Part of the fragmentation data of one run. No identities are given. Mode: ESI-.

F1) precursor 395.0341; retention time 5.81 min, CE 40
over 25% at m/z 78.958 102.947 112.985 128.996 146.937 163.000 167.011 178.993 180.991 183.006 187.017 190.928 194.987 202.992 203.012 206.988 207.024 211.000 222.999 226.992 227.201 230.986 231.008 238.993 250.993 251.018 344.941 362.953.

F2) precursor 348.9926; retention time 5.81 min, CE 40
over 25% at m/z 128.995 132.990 140.994 152.996 156.990 161.001 176.996 178.992 181.007 184.985 194.987 197.002 201.014 204.991 205.009 216.988 224.997 240.990 244.983 245.004 264.987 265.016 268.986 285.019 329.003.
5 to 25% at m/z 94.994 173.002 247.000.

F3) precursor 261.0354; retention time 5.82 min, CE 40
over 25% at m/z 193.048 261.036.
5 to 25% at m/z 90.932 94.994 99.925 115.920 116.995 125.096 127.075 128.995 144.990 146.923 146.986 152.995 154.991 166.992 167.068 170.987 173.001 180.990 187.097 192.993 200.996 220.981 221.005 240.986 241.016.
up to 5% at m/z 204.989.

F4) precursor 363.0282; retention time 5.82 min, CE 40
over 25% at m/z 140.995 150.999 155.010 166.993 171.006 175.017 178.993 182.986 188.996 190.992 191.012 194.987 195.023 199.001 206.987 211.000 214.993 218.987 219.008 220.258 238.990 239.014 259.000 270.923 302.990 326.986 344.942 346.921.

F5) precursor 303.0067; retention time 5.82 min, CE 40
over 25% at m/z 268.943 284.974.
5 to 25% at m/z 92.994 128.995 132.989 154.991 166.992 170.987 178.992 179.011 194.987 198.981 198.999 214.993 216.989 219.008 222.980 242.986 254.985 262.994 282.977 285.975.
up to 5% at m/z 68.995 102.999 111.004 142.991 159.005 266.963.

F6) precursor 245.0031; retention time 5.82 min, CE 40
over 25% at m/z 180.989.
5 to 25% at m/z 68.994 204.990 224.996 245.005.
up to 5% at m/z 176.996 177.055.

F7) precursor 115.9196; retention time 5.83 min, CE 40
over 25% at m/z 99.925 115.920.

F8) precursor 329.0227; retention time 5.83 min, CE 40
over 25% at m/z 90.932 192.928 193.047 240.989 261.036 268.980 329.023.
5 to 25% at m/z 99.925 128.995 140.995 146.922 156.990 161.001 165.016 167.068 176.996 181.008 197.003 200.996 204.990 216.989 220.785 224.996 241.072 245.004 248.998 288.991 308.999.

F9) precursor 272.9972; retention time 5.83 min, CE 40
over 25% at m/z 128.995 149.001 169.007 189.014 204.989 205.047 212.997 232.984 252.991.
5 to 25% at m/z 92.994 116.995 119.010 140.995 142.991 164.996 166.991 180.989 185.002 186.998 192.991 205.009 208.984 209.021 216.989 224.997 233.004 244.985 253.012.

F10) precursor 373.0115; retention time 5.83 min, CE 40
over 25% at m/z 200.997 219.218 228.990 248.997 332.996 373.008.
5 to 25% at m/z 92.995 116.927 116.995 128.996 140.995 161.003 165.014 171.006 176.996 178.993 180.990 181.008 185.002 188.998 204.989 205.008 216.990 221.003 240.988 264.990 269.006 352.994.

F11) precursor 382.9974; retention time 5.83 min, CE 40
over 25% at m/z 116.994 166.992 190.992 211.000 218.986 232.984 238.993 259.000 279.008 299.011.
5 to 25% at m/z 92.994 128.995 140.994 152.995 154.992 170.987 173.001 178.991 182.987 186.999 191.010 194.987 199.000 206.987 211.018 216.989 231.007 363.010.

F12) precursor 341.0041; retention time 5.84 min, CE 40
over 25% at m/z 216.989 236.995 341.005.
5 to 25% at m/z 84.044 92.994 116.927 128.995 140.994 166.992 169.007 173.001 178.992 180.989 188.997 192.989 193.008 204.989 205.047 212.996 220.236 224.997 232.983 252.988 254.988 257.005 280.985 300.989 320.998.

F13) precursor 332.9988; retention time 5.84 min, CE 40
over 25% at m/z 140.995 161.001 188.996 209.002 229.010 249.016 332.996.
5 to 25% at m/z 116.927 116.994 168.990 178.991 179.012 181.007 182.987 197.003 204.989 206.987 216.988 219.160 224.997 231.005 244.981 252.991 264.990 269.022 272.979 292.985 312.986.

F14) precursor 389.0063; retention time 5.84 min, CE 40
over 25% at m/z 68.995 92.994 116.927 128.995 146.987 154.992 168.990 174.999 178.992 180.990 181.009 197.003 200.996 204.989 212.997 216.989 217.009 221.003 224.996 236.994 241.012 244.984 254.987 264.990 285.001 305.006 348.991 369.008.

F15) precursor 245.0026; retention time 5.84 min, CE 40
over 25% at m/z 180.989.
5 to 25% at m/z 68.994 177.055 204.990 224.996 245.006.
up to 5% at m/z 176.996 216.989.

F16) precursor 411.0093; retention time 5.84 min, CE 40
over 25% at m/z 190.992 196.133 202.992 214.144 218.888 218.987 222.999 266.989 274.886 286.996 411.009.
5 to 25% at m/z 88.900 112.984 128.995 152.995 178.993 179.011 187.000 204.990 206.898 206.987 207.006 238.993 240.988 247.020 259.002 307.002 391.007.

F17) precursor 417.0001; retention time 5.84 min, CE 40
over 25% at m/z 60.986 178.992 206.986 216.989 219.211 228.990 244.982 248.996 272.978 292.985 396.997 417.000.
5 to 25% at m/z 78.958 92.994 115.919 116.927 128.995 152.996 164.995 194.988 197.003 198.999 202.993 224.995 252.987 264.991 269.004 312.988.

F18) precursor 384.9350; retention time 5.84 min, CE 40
over 25% at m/z 112.984.
5 to 25% at m/z 68.995 92.994 111.005 116.927 116.994 128.995 152.996 154.991 166.992 170.987 173.002 180.972 180.989 194.987 200.996 204.990 216.989 217.144 219.198 221.003 232.983 236.996 240.988 241.012 248.960 254.987 384.938.

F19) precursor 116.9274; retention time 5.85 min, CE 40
over 25% at m/z 116.928.
5 to 25% at m/z 99.925.
up to 5% at m/z 100.925.

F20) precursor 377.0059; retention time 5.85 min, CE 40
over 25% at m/z 233.003 241.073 268.944 284.974 358.995 377.007.
5 to 25% at m/z 92.995 128.995 140.995 168.991 169.026 178.992 185.002 188.996 198.067 200.997 204.990 205.009 209.003 212.996 224.996 229.009 253.011 268.984 273.018 342.962 344.941 360.937.

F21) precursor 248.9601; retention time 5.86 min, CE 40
over 25% at m/z 112.984.
5 to 25% at m/z 92.994 116.994 140.995 161.002 164.996 178.992 180.991 182.986 188.996 209.005 228.991 229.011.
up to 5% at m/z 154.992 200.997 208.983.

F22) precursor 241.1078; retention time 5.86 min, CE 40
over 25% at m/z 154.992 198.067 220.984.
5 to 25% at m/z 157.008 169.122 192.989 200.997 221.004 241.105.
up to 5% at m/z 92.994 137.001 152.995 173.001 197.118.

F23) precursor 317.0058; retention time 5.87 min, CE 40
over 25% at m/z 112.984.
5 to 25% at m/z 116.994 128.995 140.995 149.001 164.996 166.992 169.007 173.001 180.972 190.992 192.991 193.006 212.995 213.017 228.988 232.981 233.004 256.982 276.990 284.975 296.997 317.008.
up to 5% at m/z 92.994 144.990 152.995 182.987 268.984.

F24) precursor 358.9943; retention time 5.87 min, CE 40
over 25% at m/z 268.943 342.961 358.992.
5 to 25% at m/z 74.990 186.999 202.991 219.060 254.986 266.962 284.974 318.981 338.987.
up to 5% at m/z 140.994 166.991 171.004 178.990 195.004 206.985 207.004 210.954 222.998 230.985 250.992 274.991 278.987 290.986 340.980 343.961.

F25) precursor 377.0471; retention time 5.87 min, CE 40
over 25% at m/z 241.073 284.974 358.993.
5 to 25% at m/z 198.067 268.943 309.060 342.961.
up to 5% at m/z 188.996 242.077.

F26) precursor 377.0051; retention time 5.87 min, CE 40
over 25% at m/z 241.073 284.974 358.994.
5 to 25% at m/z 198.067 268.943 309.060 342.961 377.004.
up to 5% at m/z 188.996 233.003 240.988.

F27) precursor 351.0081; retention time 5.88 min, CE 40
over 25% at m/z 140.994 178.992 198.999 206.987 226.993 247.000 267.008.
5 to 25% at m/z 92.995 108.989 116.994 128.995 152.995 154.991 166.992 170.987 176.996 197.003 202.992 214.992 216.989 219.006 220.983 242.987 244.983 268.985 287.013 290.990 330.990.

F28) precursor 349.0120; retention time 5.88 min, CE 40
over 25% at m/z 116.927 128.995 140.995 156.990 161.001 176.996 178.992 181.008 197.003 201.014 204.990 216.989 219.791 224.996 240.988 244.983 245.005 264.985 268.982 285.018 288.993.
5 to 25% at m/z 92.995 166.991 185.002 194.987 205.009 214.994 329.009.

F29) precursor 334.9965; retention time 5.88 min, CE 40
over 25% at m/z 92.994 111.006 116.995 128.996 166.992 178.992 182.987 186.999 190.992 202.993 204.988 209.079 211.001 230.986 231.005 266.986 274.995 294.983 314.984 334.993.
5 to 25% at m/z 68.995 132.989 140.995 158.986 171.006 191.012 210.981 250.994.

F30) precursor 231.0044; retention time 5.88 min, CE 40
over 25% at m/z 116.995 170.986 182.987 190.992 210.980 210.998.
5 to 25% at m/z 68.994 92.994 94.992 99.925 104.994 130.992 132.988 140.995 142.992 144.990 147.005 154.991 162.998 163.038 164.995 166.990 171.004 187.940 191.011 202.993 211.018 220.842.

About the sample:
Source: Edwardsiella tarda
MS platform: Agilent 6470A
Material: Bacterial cells
Treatment: exogenous L-arginine
Strain: ATCC 15947
Medium: M9 minimal medium
Time: 5 h
Sample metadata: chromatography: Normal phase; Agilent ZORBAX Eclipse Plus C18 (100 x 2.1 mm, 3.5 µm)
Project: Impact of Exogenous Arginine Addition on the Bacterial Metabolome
